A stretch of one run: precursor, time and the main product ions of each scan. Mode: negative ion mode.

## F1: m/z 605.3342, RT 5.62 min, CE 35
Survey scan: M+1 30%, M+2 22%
strong (>30%): 100.933 115.920 158.975
medium (5-30%): 112.985 118.054 137.162 466.571

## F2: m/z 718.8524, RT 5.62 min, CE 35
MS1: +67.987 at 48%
strong (>30%): 91.053 92.038 136.156 147.190 174.956 177.208 197.816 242.943 284.808 311.257 338.792 340.044 351.090 362.274 414.116 538.627 608.403 616.303 672.362

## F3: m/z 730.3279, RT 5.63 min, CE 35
strong (>30%): 462.288 552.339 594.387 684.439
medium (5-30%): 100.934 115.921 125.166 158.975 211.093 271.874 347.336 442.936 494.359

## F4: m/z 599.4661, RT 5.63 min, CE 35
strong (>30%): 463.271 599.466
medium (5-30%): 223.147 231.896 412.065 482.696

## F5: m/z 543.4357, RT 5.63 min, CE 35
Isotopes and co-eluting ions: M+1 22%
strong (>30%): 77.926 86.065 110.937 193.114 260.875 307.714 408.822 425.959 509.997 518.922

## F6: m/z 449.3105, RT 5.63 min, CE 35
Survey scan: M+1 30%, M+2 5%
strong (>30%): 405.327
medium (5-30%): 97.886 159.074 165.028 175.855 246.884 274.077 428.343

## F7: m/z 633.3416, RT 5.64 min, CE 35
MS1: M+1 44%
strong (>30%): 101.130 153.128 158.900 161.171 191.962 192.183 507.196 541.251

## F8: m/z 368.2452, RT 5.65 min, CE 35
strong (>30%): 224.076 296.097 324.092
medium (5-30%): 77.944 78.091 83.994 91.032 121.008 160.822 268.066 281.225

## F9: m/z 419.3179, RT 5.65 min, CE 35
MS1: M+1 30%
strong (>30%): 89.024 148.956 284.930 357.282 375.274
medium (5-30%): 111.870 112.929 328.880 342.230 364.758 415.122

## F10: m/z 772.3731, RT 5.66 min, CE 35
strong (>30%): 100.933 158.975 462.284 511.543 594.383 726.478
medium (5-30%): 85.897 85.900 107.864 111.093 115.920 129.070 148.838 204.235

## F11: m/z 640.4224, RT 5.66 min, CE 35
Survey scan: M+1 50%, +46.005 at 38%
strong (>30%): 100.933 115.920 158.975 438.182 579.313 621.361 629.534
medium (5-30%): 103.013 299.369 404.656 471.215

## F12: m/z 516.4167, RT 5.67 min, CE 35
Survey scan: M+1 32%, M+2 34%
strong (>30%): 103.105 174.956 304.328 328.362 386.000 404.498 511.054

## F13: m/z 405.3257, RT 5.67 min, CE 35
strong (>30%): 331.266
medium (5-30%): 313.254 359.260 405.326
weak (<5%): 100.927 116.075 168.129 298.724

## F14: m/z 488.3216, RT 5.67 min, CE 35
strong (>30%): 112.985 125.159 128.087 164.145 165.035 182.946 425.709 458.376

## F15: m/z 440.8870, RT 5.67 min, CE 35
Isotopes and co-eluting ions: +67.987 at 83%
strong (>30%): 174.955 304.912
medium (5-30%): 122.838 146.961 151.045 169.182 173.140 200.887 227.810 231.028 237.219 248.199 256.230 289.739

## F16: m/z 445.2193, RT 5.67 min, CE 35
strong (>30%): 112.985
medium (5-30%): 68.995 73.062 99.955 104.953 138.832 178.058 240.928 292.239

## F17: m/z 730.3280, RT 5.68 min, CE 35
strong (>30%): 462.288 552.338 594.386 684.435
medium (5-30%): 100.934 158.976 167.045 327.036 352.770 495.270 510.299

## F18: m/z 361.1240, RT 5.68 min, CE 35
strong (>30%): 61.988
medium (5-30%): 61.907 62.969 249.889

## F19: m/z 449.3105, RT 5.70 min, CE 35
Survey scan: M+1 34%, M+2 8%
strong (>30%): 405.326
medium (5-30%): 108.102 184.075 204.851 383.351 441.098

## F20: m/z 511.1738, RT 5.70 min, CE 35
strong (>30%): 102.956 333.072 465.169
medium (5-30%): 238.869 248.960 250.044 257.195 306.917 315.062 352.234 411.902 448.879 494.248

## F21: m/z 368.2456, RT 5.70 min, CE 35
strong (>30%): 224.076 296.097 324.092
medium (5-30%): 66.982 91.073 154.050 184.017 199.044 289.779 309.721

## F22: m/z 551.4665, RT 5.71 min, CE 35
strong (>30%): 83.885 129.878 155.986 168.809 171.082 199.898 233.931 250.762 261.149 269.122 276.026 291.344 296.231

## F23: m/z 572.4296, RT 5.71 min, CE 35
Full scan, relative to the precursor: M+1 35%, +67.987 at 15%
strong (>30%): 572.430
medium (5-30%): 233.153 480.297
weak (<5%): 102.885 121.881 221.865 330.305 438.325 479.119 526.337

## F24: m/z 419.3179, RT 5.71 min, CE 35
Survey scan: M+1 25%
strong (>30%): 89.024 148.956 189.180 357.281
medium (5-30%): 96.926 162.070 174.870 182.144 186.187 375.273 414.780

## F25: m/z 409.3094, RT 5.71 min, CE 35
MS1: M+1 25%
strong (>30%): 409.310
weak (<5%): 159.083 181.903 194.119 237.752 262.839 329.955 356.130

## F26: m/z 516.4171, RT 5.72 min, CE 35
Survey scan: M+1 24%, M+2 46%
strong (>30%): 81.956 101.899 104.117 138.827 154.890 165.012 174.955 176.033 200.967 287.073 307.746 317.908 422.228

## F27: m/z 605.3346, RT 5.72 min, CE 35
strong (>30%): 100.933 115.920 158.975
medium (5-30%): 110.844 197.054 238.250 541.436

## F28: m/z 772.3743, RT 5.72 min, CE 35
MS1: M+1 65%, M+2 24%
strong (>30%): 100.933 158.975 462.284 594.382 726.480
medium (5-30%): 89.040 94.055 96.095 115.920 153.930 211.891 310.385 351.892 649.014

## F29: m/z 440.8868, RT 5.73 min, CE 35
strong (>30%): 174.955 304.912
medium (5-30%): 75.947 98.009 100.061 146.961 151.070 437.101

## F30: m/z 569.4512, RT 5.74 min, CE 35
strong (>30%): 391.232 523.330
medium (5-30%): 92.865 96.924 162.851 367.898 435.441 493.476 510.384

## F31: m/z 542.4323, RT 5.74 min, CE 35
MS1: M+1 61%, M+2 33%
strong (>30%): 173.402 173.412
medium (5-30%): 107.563 125.475 169.390 246.688 337.331 418.188

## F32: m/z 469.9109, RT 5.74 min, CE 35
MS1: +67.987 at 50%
strong (>30%): 68.086 81.031 95.998 129.975 145.004 334.071 464.188

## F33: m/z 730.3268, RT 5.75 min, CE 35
strong (>30%): 158.976 462.288 552.339 594.386 684.436
medium (5-30%): 100.934 115.921 125.102 127.954 209.119 241.069 270.989 302.346 375.238 388.390 606.416 665.684

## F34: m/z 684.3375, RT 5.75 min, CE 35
strong (>30%): 112.985 244.283 506.321 638.417
medium (5-30%): 89.017 315.128

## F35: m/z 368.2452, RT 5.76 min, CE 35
strong (>30%): 199.044 224.076 296.096 324.091
medium (5-30%): 74.956 202.804 211.792 214.274 225.155 308.025

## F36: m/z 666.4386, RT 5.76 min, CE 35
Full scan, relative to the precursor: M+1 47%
strong (>30%): 100.933 115.920 158.975
medium (5-30%): 92.896 99.856 465.324 593.309

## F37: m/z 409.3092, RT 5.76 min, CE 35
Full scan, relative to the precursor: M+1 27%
strong (>30%): 409.309
weak (<5%): 81.963 178.971 242.940 278.147

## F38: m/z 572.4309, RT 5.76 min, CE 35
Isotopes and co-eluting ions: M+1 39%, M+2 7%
strong (>30%): 233.153 234.157 235.160 256.992 328.241 360.317 439.083
medium (5-30%): 105.911 122.037 155.126 197.039

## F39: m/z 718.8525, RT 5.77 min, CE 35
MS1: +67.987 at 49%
strong (>30%): 94.936 104.026 130.130 138.110 148.961 174.956 242.944 333.134 622.268

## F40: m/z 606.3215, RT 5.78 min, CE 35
strong (>30%): 100.933 101.933 115.920 158.975 182.920 222.266 269.098 444.792 521.610 525.942 534.298 587.300
medium (5-30%): 85.947 98.962 269.287

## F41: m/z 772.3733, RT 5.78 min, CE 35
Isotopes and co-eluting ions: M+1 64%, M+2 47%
strong (>30%): 100.933 158.975 462.284 594.382 726.479
medium (5-30%): 101.070 115.920 118.879 189.979 424.246 467.986 510.672 565.442 649.151

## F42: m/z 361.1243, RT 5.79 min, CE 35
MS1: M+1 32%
strong (>30%): 61.988
medium (5-30%): 132.075 161.994 221.154 238.973 287.978

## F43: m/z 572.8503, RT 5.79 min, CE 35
strong (>30%): 233.154
medium (5-30%): 220.146 267.268 525.430
weak (<5%): 230.154 235.169

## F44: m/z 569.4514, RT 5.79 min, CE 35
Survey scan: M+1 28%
strong (>30%): 391.233 523.330
medium (5-30%): 74.888 158.926 227.998 276.325 437.067 544.448

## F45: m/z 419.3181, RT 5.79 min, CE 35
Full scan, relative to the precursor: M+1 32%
strong (>30%): 89.024 148.956 216.943 286.286 290.793 305.233 357.282 375.272

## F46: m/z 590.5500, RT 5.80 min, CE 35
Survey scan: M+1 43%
strong (>30%): 590.549
medium (5-30%): 77.015 128.951 132.093 298.274 349.005

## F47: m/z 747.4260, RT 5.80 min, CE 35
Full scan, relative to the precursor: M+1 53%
strong (>30%): 134.905 138.181 180.927 198.195 210.016 396.481 601.634 615.638

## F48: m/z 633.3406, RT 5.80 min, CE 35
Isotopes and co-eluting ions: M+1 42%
strong (>30%): 81.928 83.010 98.008 124.903 278.058 316.893 455.717 464.152 469.130 600.513 628.262

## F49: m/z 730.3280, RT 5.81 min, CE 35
strong (>30%): 158.976 462.288 552.338 594.386 684.437
medium (5-30%): 100.934 143.962 166.801 173.141 180.021 287.135 386.030 386.887 411.264 451.679 584.773 630.960

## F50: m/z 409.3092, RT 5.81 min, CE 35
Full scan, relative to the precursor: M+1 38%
strong (>30%): 409.310
medium (5-30%): 165.213 344.947 391.234
weak (<5%): 175.933 275.203

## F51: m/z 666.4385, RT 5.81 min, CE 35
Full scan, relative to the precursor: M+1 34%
strong (>30%): 100.933 115.920 158.974 162.019 173.076 206.956 450.716

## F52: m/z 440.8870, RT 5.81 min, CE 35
strong (>30%): 174.955 304.913
medium (5-30%): 94.113 146.961 154.155 185.181

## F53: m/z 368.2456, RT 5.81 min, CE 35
strong (>30%): 224.076 296.096 324.092
medium (5-30%): 86.092 100.967 119.096 149.056 156.998 183.049 199.044 222.787 268.065 276.786 279.128

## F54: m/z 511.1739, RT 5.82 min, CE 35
strong (>30%): 102.956 315.061 333.072 465.169
medium (5-30%): 74.081 86.897 89.050 112.985 238.931 434.207

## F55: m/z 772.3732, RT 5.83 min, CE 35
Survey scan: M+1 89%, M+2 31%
strong (>30%): 100.933 158.975 462.284 594.381 726.480
medium (5-30%): 101.106 115.920 133.085 144.966 233.999 402.895 502.163 624.269 736.132

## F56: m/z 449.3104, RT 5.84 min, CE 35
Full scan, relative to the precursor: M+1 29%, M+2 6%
strong (>30%): 147.307 147.317 173.406
medium (5-30%): 93.153 100.174 145.895 147.289 147.298 147.327 147.336 147.344 150.320 153.062 294.501

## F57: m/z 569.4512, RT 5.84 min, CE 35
strong (>30%): 391.233 523.330
medium (5-30%): 86.878 189.853 197.182 222.075 222.847 297.978 401.443 416.773 431.498 464.550 553.514

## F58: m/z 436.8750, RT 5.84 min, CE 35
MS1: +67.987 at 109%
strong (>30%): 164.878 164.926 174.955 232.913 308.992
medium (5-30%): 66.000 74.893 74.986 77.108 104.098 115.977 135.818 141.913 195.146 207.265 258.165 260.123 322.390 327.708 339.121

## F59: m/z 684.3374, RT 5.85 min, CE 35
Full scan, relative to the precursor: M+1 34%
strong (>30%): 112.985 135.861 290.338 505.318 506.320 638.420
medium (5-30%): 86.882 108.020 288.040

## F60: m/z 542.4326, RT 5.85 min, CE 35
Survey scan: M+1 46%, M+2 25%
strong (>30%): 143.172 208.914 297.953 343.060 345.165 505.695

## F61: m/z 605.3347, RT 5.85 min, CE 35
strong (>30%): 100.933 115.920 158.975
medium (5-30%): 91.026 177.031 182.949 427.487

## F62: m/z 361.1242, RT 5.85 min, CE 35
strong (>30%): 61.988
medium (5-30%): 73.994 141.121 154.838 166.153 170.796 172.942 202.926 221.023

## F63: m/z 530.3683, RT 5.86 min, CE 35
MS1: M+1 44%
strong (>30%): 162.990 174.955 185.820 199.230 269.136 338.719 351.826 452.898 491.681

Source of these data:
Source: Homo sapiens
MS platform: Obitrap ID-X Tribrid
This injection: material: tibial bone; clinical group: deceased body donor; decomposition stage: Skeletonised; time: 790 days post-mortem; method: HILIC, negative ESI, metabolomics
Title: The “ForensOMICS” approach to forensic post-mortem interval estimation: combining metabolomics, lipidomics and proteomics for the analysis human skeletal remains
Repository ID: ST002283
